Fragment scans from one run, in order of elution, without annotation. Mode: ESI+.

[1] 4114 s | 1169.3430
331.0034 (13), 388.1400 (33), 390.0253 (17), 648.7921 (17), 703.6345 (15), 773.7737 (22), 777.8014 (15), 835.7096 (14), 905.9669 (13), 932.8055 (14), 945.6517 (26), 994.1461 (16), 1010.1959 (22), 1038.1440 (14), 1041.2678 (29), 1080.8387 (22), 1088.0466 (24), 1098.1752 (13), 1108.3236 (19), 1110.5688 (50), 1113.9252 (39), 1118.3060 (18), 1128.0372 (14), 1132.7898 (21), 1134.3563 (31), 1143.4465 (16), 1152.2542 (100), 1153.0719 (67)

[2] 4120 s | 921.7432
305.0333 (11), 311.2634 (21), 490.4452 (8), 533.1982 (8), 574.8964 (19), 575.5772 (62), 576.6656 (100), 578.5854 (9), 584.7521 (9), 600.5892 (17), 622.6139 (10), 639.4700 (9), 640.5557 (9), 649.5869 (14), 650.4996 (17), 736.8162 (23), 738.7477 (24), 783.5071 (11), 836.8130 (32), 861.6121 (45), 862.7627 (37), 863.6455 (20), 865.8264 (19), 885.5946 (12), 889.5709 (9), 904.0032 (67), 904.9640 (92), 913.3583 (9)

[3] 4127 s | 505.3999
107.9977 (5), 199.2568 (8), 223.1416 (9), 253.0978 (7), 281.0435 (6), 283.0433 (12), 313.1039 (5), 321.1790 (5), 373.3577 (5), 377.2669 (7), 379.3213 (5), 385.2918 (6), 398.2765 (6), 417.4651 (10), 429.3588 (5), 433.4665 (5), 445.4716 (22), 447.4486 (7), 459.5090 (9), 460.2726 (10), 463.4287 (6), 469.3976 (13), 470.2982 (5), 479.2713 (7), 487.4494 (100), 488.8102 (29), 492.0478 (9), 496.0783 (12)

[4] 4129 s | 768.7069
95.0858 (3), 109.1011 (3), 146.9814 (26), 184.0728 (100), 495.4393 (10), 523.4712 (13), 563.5393 (16), 585.5195 (6), 605.5542 (3), 709.5132 (25)

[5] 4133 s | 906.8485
184.0730 (100), 255.2316 (14), 283.2628 (84), 311.2942 (67), 906.8469 (9)

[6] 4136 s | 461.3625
137.0427 (8), 208.9467 (8), 214.2112 (7), 235.2108 (7), 243.1618 (7), 251.2298 (8), 289.1909 (18), 303.1456 (10), 346.0721 (17), 373.3419 (24), 383.0885 (7), 387.3402 (19), 401.3319 (26), 402.4546 (36), 406.1600 (10), 415.2826 (14), 417.3479 (11), 418.3559 (29), 419.2179 (17), 420.3537 (30), 427.4317 (8), 429.4829 (7), 431.4250 (14), 443.4004 (100), 444.2609 (40), 445.1933 (17), 452.2026 (6), 459.3301 (22)

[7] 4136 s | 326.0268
223.9781 (6), 224.9786 (33), 266.0054 (42), 266.9891 (100)

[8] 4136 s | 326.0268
209.2670 (4), 263.1322 (3), 264.9846 (5), 266.0706 (100), 267.0261 (44), 269.1776 (4), 280.1307 (4), 289.3237 (5), 307.2377 (16), 308.2753 (18), 309.2647 (6)

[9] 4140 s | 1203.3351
248.9596 (14), 266.2703 (9), 281.1082 (59), 283.1490 (14), 340.9746 (21), 342.1088 (14), 343.0343 (15), 355.0840 (100), 356.0414 (30), 356.9455 (10), 415.0779 (16), 429.1298 (72), 430.1292 (28), 431.0210 (36), 503.1777 (43), 504.1028 (14), 505.0348 (15), 505.9690 (12), 952.0801 (12), 1130.2097 (12), 1143.9232 (11), 1147.1016 (15), 1151.5953 (10), 1160.0345 (11), 1171.3671 (11), 1186.2727 (43), 1186.9305 (25), 1187.5626 (34)

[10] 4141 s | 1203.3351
280.9877 (33), 282.0479 (22), 294.9461 (6), 341.0738 (29), 341.9727 (30), 355.1345 (53), 356.1487 (17), 415.3259 (7), 429.0388 (100), 430.1822 (52), 493.5024 (7), 503.1152 (43), 504.1912 (24), 528.9548 (6), 794.7821 (6), 824.7068 (7), 913.6921 (6), 948.2758 (6), 1080.0402 (6), 1088.9202 (14), 1090.1095 (9), 1118.8170 (6), 1143.8013 (7), 1158.7203 (12), 1167.3184 (11), 1174.8755 (6), 1184.9445 (45), 1186.0334 (57)

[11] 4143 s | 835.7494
309.2027 (8), 440.5002 (13), 497.4213 (13), 513.5802 (14), 523.6046 (13), 563.7320 (12), 566.4594 (12), 575.5091 (9), 579.1324 (23), 583.2296 (36), 651.5878 (19), 652.5172 (16), 696.6031 (7), 711.8959 (15), 713.6038 (7), 736.4624 (12), 737.5973 (13), 738.4464 (11), 746.9550 (27), 748.6615 (46), 750.5443 (12), 751.5151 (10), 776.7764 (100), 797.3466 (9), 799.6827 (10), 817.9041 (7), 818.7716 (14), 827.2413 (27)

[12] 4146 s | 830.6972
184.0830 (43), 326.9582 (6), 434.1191 (6), 436.3020 (8), 518.3518 (7), 543.1951 (6), 547.4984 (11), 548.5402 (9), 550.6935 (8), 566.5887 (8), 572.9771 (9), 577.3095 (52), 578.5308 (100), 587.7575 (8), 602.5916 (12), 619.3070 (7), 730.9042 (8), 735.3641 (14), 746.6001 (9), 770.6047 (24), 773.2107 (7), 777.4592 (7), 789.1698 (8), 794.7925 (16), 801.1769 (6), 805.1862 (8), 811.7877 (7), 812.8973 (48)

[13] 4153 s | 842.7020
184.0633 (100), 297.3472 (6), 306.0017 (13), 407.1911 (7), 423.3319 (6), 436.4665 (7), 462.4033 (8), 476.2575 (10), 492.5198 (8), 504.5614 (11), 586.3672 (7), 659.6591 (9), 718.3175 (9), 719.8625 (12), 740.5397 (9), 749.4811 (11), 766.8140 (6), 770.0250 (10), 782.5979 (18), 783.6331 (58), 784.5653 (24), 801.2477 (14), 813.3135 (9), 824.2081 (63), 825.1301 (40), 826.0728 (7), 834.0875 (9), 837.0641 (7)

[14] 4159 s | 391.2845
113.0673 (31), 148.9762 (80), 166.9855 (18), 261.0367 (20), 279.1293 (100), 373.2362 (8)

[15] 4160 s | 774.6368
183.9966 (100), 731.6465 (6), 756.6233 (7)

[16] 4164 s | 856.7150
184.0342 (100), 599.6292 (4), 600.5266 (8), 838.9089 (5)

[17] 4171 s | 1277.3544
324.9480 (10), 342.0273 (11), 355.2025 (24), 503.2224 (35), 580.6643 (12), 582.5853 (11), 744.8682 (11), 800.8811 (12), 880.6576 (9), 891.3181 (9), 922.5935 (9), 1021.6171 (24), 1026.3386 (13), 1048.6530 (10), 1057.6617 (9), 1072.6407 (10), 1173.9495 (18), 1184.5934 (9), 1199.3297 (9), 1216.4918 (39), 1217.1752 (11), 1218.2382 (24), 1231.6882 (10), 1234.8136 (15), 1247.2527 (11), 1256.8538 (14), 1260.2717 (100), 1261.3033 (59)

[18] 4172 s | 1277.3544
341.0273 (24), 355.2437 (33), 355.9466 (26), 430.2918 (17), 493.5436 (31), 503.2973 (19), 529.9651 (20), 647.2286 (20), 717.7469 (26), 726.6384 (44), 875.3102 (37), 993.9932 (34), 997.2756 (23), 1006.9639 (20), 1009.9156 (17), 1062.9093 (32), 1176.2145 (27), 1200.6548 (36), 1202.9543 (25), 1217.8525 (18), 1219.1744 (20), 1232.0903 (19), 1233.9337 (36), 1245.1804 (51), 1259.0856 (100), 1260.2188 (79), 1266.4973 (27), 1268.1665 (45)

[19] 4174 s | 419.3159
127.1575 (14), 135.0154 (3), 148.9864 (6), 155.0769 (3), 195.1143 (3), 221.1771 (5), 227.1499 (3), 275.1184 (18), 287.2177 (4), 288.9853 (3), 293.2018 (11), 305.1532 (3), 321.2174 (3), 331.1743 (6), 335.3479 (4), 346.2409 (3), 349.3463 (3), 359.0418 (13), 360.1394 (3), 361.2166 (6), 369.3673 (3), 375.3165 (3), 377.2159 (4), 383.2993 (3), 391.3362 (4), 401.3034 (56), 402.3569 (4), 419.3195 (100)

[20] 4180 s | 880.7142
183.9866 (69), 597.7212 (5), 598.7477 (4), 624.4487 (4), 697.7717 (5), 820.6626 (24), 821.6899 (100), 822.4282 (5), 837.9558 (4), 861.8478 (3), 862.8566 (7), 863.8195 (6)

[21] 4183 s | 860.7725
95.0856 (6), 97.1012 (3), 109.1011 (5), 121.1010 (4), 123.1170 (3), 135.1167 (5), 184.0730 (100), 185.0768 (12), 186.0775 (5), 561.4869 (15), 563.5026 (9), 575.5029 (12), 587.5034 (6), 589.5184 (9)

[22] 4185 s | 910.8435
183.9879 (12), 563.5920 (33), 565.5632 (15), 577.5331 (46), 611.5871 (27), 637.6730 (24), 651.6075 (15), 724.1543 (8), 727.6062 (13), 817.6667 (15), 825.8109 (51), 829.9556 (9), 847.7037 (19), 850.6962 (45), 851.7289 (62), 852.7001 (17), 854.8105 (30), 863.7585 (39), 873.8065 (8), 874.7710 (8), 875.9366 (95), 877.6708 (12), 881.6288 (10), 882.7466 (8), 892.5310 (68), 893.2059 (31), 893.8552 (100), 894.7202 (11)

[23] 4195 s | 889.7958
95.0859 (4), 124.9989 (7), 184.0729 (100), 185.0764 (14), 186.0782 (5), 316.3353 (4), 343.3531 (4), 382.4435 (4), 383.6999 (4), 544.9623 (4), 547.0386 (4), 717.2890 (4), 734.5849 (4), 739.1749 (4), 871.7681 (4)

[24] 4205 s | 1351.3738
356.1113 (17), 429.2169 (44), 431.1773 (18), 490.2726 (17), 503.2916 (29), 843.7097 (18), 851.6935 (17), 853.9564 (23), 1000.0176 (23), 1013.8096 (17), 1061.2296 (17), 1097.2053 (26), 1116.0397 (20), 1135.4725 (34), 1178.2430 (28), 1220.9814 (21), 1248.4320 (15), 1290.2650 (17), 1291.4718 (33), 1294.1704 (62), 1295.4039 (36), 1296.3080 (30), 1306.3201 (26), 1308.7616 (22), 1334.4623 (100), 1335.4240 (15), 1340.0780 (23), 1341.6615 (22)

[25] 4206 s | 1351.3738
356.2213 (13), 559.5718 (10), 605.8106 (29), 649.4703 (13), 826.6528 (18), 870.6877 (13), 892.7961 (11), 971.8046 (15), 1068.4125 (13), 1078.0525 (11), 1139.0460 (13), 1150.1635 (14), 1164.3290 (13), 1231.3157 (12), 1263.3290 (17), 1266.6964 (19), 1277.0845 (14), 1289.2070 (21), 1291.3445 (28), 1294.0021 (13), 1303.3152 (13), 1311.5172 (15), 1314.5841 (10), 1315.3562 (21), 1333.2679 (100), 1334.3275 (45), 1335.1046 (15), 1339.5000 (11)

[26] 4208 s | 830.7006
184.0337 (100), 324.1436 (10), 325.0240 (8), 461.2746 (8), 502.2248 (11), 549.6817 (14), 560.6495 (21), 573.6626 (16), 574.8986 (43), 575.5835 (8), 577.6251 (26), 578.5933 (53), 594.4872 (9), 630.2740 (16), 718.7885 (21), 733.6589 (16), 742.7661 (9), 753.3492 (12), 771.5874 (13), 773.2136 (22), 775.5083 (7), 786.4427 (14), 793.3329 (15), 806.6946 (17), 812.2590 (22), 812.8638 (21), 813.9072 (48), 821.6121 (22)

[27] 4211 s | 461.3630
95.0434 (6), 136.9690 (6), 155.0949 (10), 157.0992 (7), 289.1975 (10), 303.2717 (8), 308.2276 (9), 321.2842 (7), 322.2465 (8), 329.4056 (6), 361.3658 (5), 363.3781 (8), 373.4122 (9), 387.1212 (5), 401.2880 (30), 402.1814 (30), 403.4219 (5), 404.3021 (10), 414.3689 (6), 416.3956 (8), 417.1484 (11), 419.2983 (7), 433.2236 (15), 442.3281 (23), 443.3620 (100), 444.2286 (19), 445.0034 (6), 452.1854 (20)

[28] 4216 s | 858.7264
184.0427 (100), 186.0757 (6), 312.3339 (8), 384.2781 (7), 410.3376 (6), 420.2115 (8), 545.5782 (7), 546.6111 (7), 548.4369 (19), 555.6516 (8), 573.6404 (14), 574.8840 (29), 599.8024 (7), 601.5974 (27), 602.6484 (100), 604.5819 (11), 631.4919 (6), 673.7561 (7), 688.1814 (8), 743.2975 (6), 760.7992 (8), 798.8811 (8), 800.8058 (10), 801.4238 (9), 822.6772 (7), 828.9028 (6), 840.1957 (72), 841.0806 (38)

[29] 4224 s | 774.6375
184.1018 (32), 238.0904 (11), 369.3524 (9), 408.7173 (6), 410.7940 (6), 415.9659 (14), 452.5504 (20), 466.9603 (12), 518.4226 (16), 625.5868 (30), 626.3742 (8), 635.2236 (17), 664.5779 (13), 714.6721 (22), 716.2024 (18), 731.6128 (15), 737.3207 (8), 742.7687 (26), 745.2976 (11), 746.8645 (17), 747.6720 (10), 757.0648 (100), 758.6622 (9), 760.9832 (11), 766.4071 (9)

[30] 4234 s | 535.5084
155.1834 (6), 171.1188 (3), 195.1720 (16), 197.1772 (3), 211.2375 (9), 237.2429 (9), 251.1460 (4), 255.2774 (9), 265.2939 (6), 283.3093 (4), 289.1618 (4), 299.1964 (10), 307.2548 (10), 361.4270 (4), 383.2330 (5), 407.3328 (5), 433.3752 (7), 461.3550 (8), 475.3015 (6), 478.3232 (4), 479.2997 (7), 485.4887 (3), 489.7267 (5), 492.3601 (10), 504.5977 (4), 507.3637 (7), 517.4263 (100), 518.5154 (8)

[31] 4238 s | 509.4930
109.0618 (32), 167.2161 (19), 179.1865 (21), 225.0570 (62), 253.2032 (34), 255.2826 (19), 263.1103 (17), 269.2874 (33), 281.3083 (48), 346.1779 (16), 386.2918 (16), 399.3301 (30), 443.7144 (22), 451.0803 (32), 453.1815 (30), 465.3316 (23), 467.9750 (46), 481.2257 (14), 491.1211 (100), 492.2466 (30)

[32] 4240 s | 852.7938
550.5398 (4), 551.5747 (23), 552.5599 (56), 553.5394 (57), 577.5381 (21), 578.5560 (82), 579.5680 (100), 580.7225 (3), 606.5862 (5), 607.6326 (6), 793.6560 (11), 835.8021 (20)

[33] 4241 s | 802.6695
183.9685 (100), 482.4488 (3), 550.3531 (5), 668.7446 (4), 710.8655 (4), 746.0188 (3), 767.7272 (7), 784.8229 (14), 787.0078 (4), 794.3884 (3), 800.6366 (4)

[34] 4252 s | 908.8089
167.0709 (7), 184.0730 (100), 185.0771 (12), 232.9286 (8), 256.8333 (7), 431.3514 (7), 451.5424 (9), 453.3457 (8), 477.0672 (6), 502.4831 (6), 511.3731 (8), 603.5353 (11), 604.5364 (38), 605.5408 (47), 607.4986 (7), 625.5109 (17), 626.5158 (49), 627.5195 (58), 864.3755 (7), 869.6453 (8)

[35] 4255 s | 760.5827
184.0125 (100), 505.2099 (5), 547.3556 (4), 619.7677 (3), 741.9874 (5), 742.8483 (10), 743.7078 (4)

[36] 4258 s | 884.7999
183.9792 (95), 599.4730 (39), 600.6119 (90), 601.5408 (73), 602.6020 (60), 603.6163 (18), 618.2672 (25), 626.4880 (31), 627.7253 (21), 628.6919 (100), 629.5378 (34), 642.4974 (17), 680.4238 (15), 727.3518 (19), 759.6887 (19), 771.8971 (22), 794.6211 (18), 796.0095 (30), 799.0453 (18), 824.8206 (20), 825.8492 (25), 826.9543 (35), 842.7987 (20), 850.1240 (15), 857.0728 (21), 866.5170 (81), 867.2146 (58), 867.9187 (96)

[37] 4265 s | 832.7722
183.9909 (100), 186.0665 (47), 255.2324 (14), 264.9545 (11), 269.1954 (10), 373.3480 (10), 407.4230 (9), 420.2926 (14), 465.0562 (22), 471.2633 (10), 503.3436 (18), 550.3288 (13), 574.5007 (11), 577.2409 (33), 578.5240 (25), 579.4066 (38), 580.3335 (49), 590.7297 (20), 596.3840 (20), 623.0734 (30), 717.4548 (11), 762.7151 (32), 769.7404 (10), 788.7430 (19), 789.5171 (18), 798.1062 (12), 815.0918 (33), 820.4281 (29)

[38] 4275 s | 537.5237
99.1187 (4), 127.1213 (5), 137.1769 (6), 141.1655 (7), 155.1815 (16), 165.2118 (5), 169.2137 (10), 183.2366 (4), 221.1364 (5), 225.2003 (23), 239.2640 (11), 263.2197 (18), 281.2865 (100), 283.1848 (4), 297.3152 (22), 299.2828 (12), 309.3260 (10), 453.5370 (5), 477.3465 (14), 478.9441 (5), 479.8378 (4), 502.4971 (4), 504.1391 (38), 505.1086 (14), 519.5754 (70), 520.2263 (89), 521.2098 (55), 529.1579 (6)

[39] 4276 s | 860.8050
184.1000 (91), 185.0661 (22), 299.1827 (15), 440.3069 (16), 484.6940 (22), 580.4481 (18), 581.4978 (18), 586.5543 (15), 603.9319 (20), 604.5510 (26), 621.5791 (29), 718.4402 (15), 726.0886 (20), 731.7982 (16), 748.9656 (18), 762.6212 (24), 784.2679 (17), 801.0762 (20), 801.8521 (16), 804.4482 (16), 814.7861 (17), 817.5322 (18), 824.8790 (18), 826.0811 (29), 828.8992 (16), 842.4110 (100), 843.0999 (29), 844.0365 (50)

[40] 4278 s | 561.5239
121.1341 (9), 123.1250 (11), 135.1778 (20), 149.1528 (28), 163.1622 (10), 165.0829 (14), 177.1669 (8), 183.1763 (6), 191.1480 (15), 193.1778 (7), 205.1899 (18), 207.1756 (8), 209.1716 (6), 219.1276 (15), 223.2310 (7), 237.2016 (13), 247.1616 (5), 251.2730 (6), 261.2653 (8), 263.2909 (8), 289.2828 (79), 295.2083 (12), 307.2719 (100), 469.7145 (6), 501.3943 (9), 517.6809 (7), 543.4292 (49), 544.3339 (10)

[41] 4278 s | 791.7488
117.0592 (5), 119.8981 (4), 125.1021 (4), 127.9551 (5), 146.9818 (9), 184.0730 (100), 185.0761 (15), 203.2361 (5), 219.1600 (5), 229.2146 (7), 257.2470 (9), 263.1274 (5), 384.1826 (6), 506.9878 (5), 600.5226 (5), 647.8064 (5)

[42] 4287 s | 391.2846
113.0623 (28), 148.9715 (82), 167.0424 (18), 261.0847 (26), 279.1130 (100), 331.1242 (3), 373.2990 (9)

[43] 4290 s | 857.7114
184.0730 (100), 185.0767 (11)

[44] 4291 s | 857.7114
184.0712 (23), 551.6224 (5), 573.5200 (74), 579.6207 (12), 601.5376 (100), 629.6249 (10)

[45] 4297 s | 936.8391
121.0121 (33), 159.1532 (31), 184.0724 (84), 298.1331 (40), 311.2947 (44), 411.2223 (34), 604.5253 (35), 632.5672 (75), 651.5527 (38), 654.5479 (100), 782.6604 (34)

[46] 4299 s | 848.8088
465.2961 (36), 498.4714 (48), 566.1523 (27), 582.7726 (24), 590.4945 (19), 593.0859 (28), 597.4331 (20), 636.4044 (100), 664.4756 (23), 678.6160 (32), 724.7269 (25), 725.5778 (29), 742.7561 (23), 761.4912 (29), 788.4839 (81), 789.7615 (79), 790.4688 (32), 791.2424 (38), 805.4512 (17), 812.0468 (59), 814.5150 (20), 815.1381 (26), 815.7893 (22), 820.7803 (49), 821.4681 (26), 822.8324 (39), 825.7327 (42), 830.9757 (67)

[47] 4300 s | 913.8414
184.1075 (3), 250.2923 (3), 563.7123 (5), 564.5994 (10), 583.6506 (3), 601.5477 (12), 603.6523 (8), 605.5627 (3), 614.7448 (6), 627.6215 (3), 629.5428 (15), 631.5972 (7), 657.6127 (17), 685.6802 (4), 727.6057 (3), 828.2319 (4), 853.9916 (7), 855.0771 (4), 855.8761 (4), 857.9775 (3), 871.6699 (4), 881.8414 (4), 884.3541 (5), 895.0757 (14), 896.0100 (40), 896.8475 (43), 897.4626 (5), 913.8428 (100)

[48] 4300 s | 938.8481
105.9642 (3), 121.0390 (3), 124.9991 (4), 159.8159 (3), 184.0729 (100), 265.0917 (4), 429.6555 (6), 445.1615 (4), 558.6179 (4), 568.0960 (4), 723.0797 (4), 801.9141 (4), 911.7504 (4), 926.5484 (4)

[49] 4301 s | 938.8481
311.3425 (11), 574.6313 (8), 593.7102 (12), 626.5818 (9), 628.0184 (14), 639.4618 (10), 651.6333 (9), 652.6921 (16), 653.7193 (19), 654.5260 (8), 655.6636 (39), 656.5101 (23), 670.5942 (10), 681.7576 (7), 683.7411 (11), 732.6189 (8), 755.5823 (8), 783.7390 (10), 808.3303 (12), 839.2289 (8), 853.9181 (43), 878.9349 (27), 880.3335 (10), 895.0298 (19), 897.1431 (9), 919.9396 (32), 920.9091 (100), 921.9152 (29)

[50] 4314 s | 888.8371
184.0706 (20), 283.0704 (33), 294.9191 (8), 486.4607 (15), 563.7072 (16), 578.3542 (11), 585.6052 (20), 587.6312 (9), 589.6935 (23), 590.8398 (20), 592.3601 (13), 604.5101 (8), 616.4681 (23), 618.7986 (18), 631.9318 (10), 636.7422 (21), 705.2194 (8), 721.9281 (12), 726.6832 (18), 734.5341 (10), 760.6261 (10), 772.8771 (22), 776.9614 (11), 792.6826 (24), 829.5819 (28), 870.6283 (100), 871.7794 (45), 873.1296 (12)

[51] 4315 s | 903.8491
219.2681 (5), 573.6287 (3), 575.7570 (4), 602.6290 (6), 603.6049 (36), 604.5961 (92), 606.7378 (12), 623.5857 (4), 630.5177 (4), 643.6841 (9), 648.6946 (4), 733.9229 (3), 763.7484 (4), 775.0319 (3), 786.0460 (6), 811.9249 (4), 827.7446 (4), 841.8817 (6), 843.2600 (51), 844.0814 (8), 844.7385 (38), 845.7911 (9), 867.4771 (4), 868.1251 (11), 885.6440 (36), 886.7991 (49), 887.4523 (4), 903.8546 (100)

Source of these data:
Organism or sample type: Homo sapiens
Acquired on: LTQ Orbitrap Velos
Method: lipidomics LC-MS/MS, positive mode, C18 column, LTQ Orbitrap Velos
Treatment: mock infection
Material: cultured lung cells, lipid extract
Strain: Calu-3
Extract: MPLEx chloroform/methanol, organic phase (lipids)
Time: 0 h
Project: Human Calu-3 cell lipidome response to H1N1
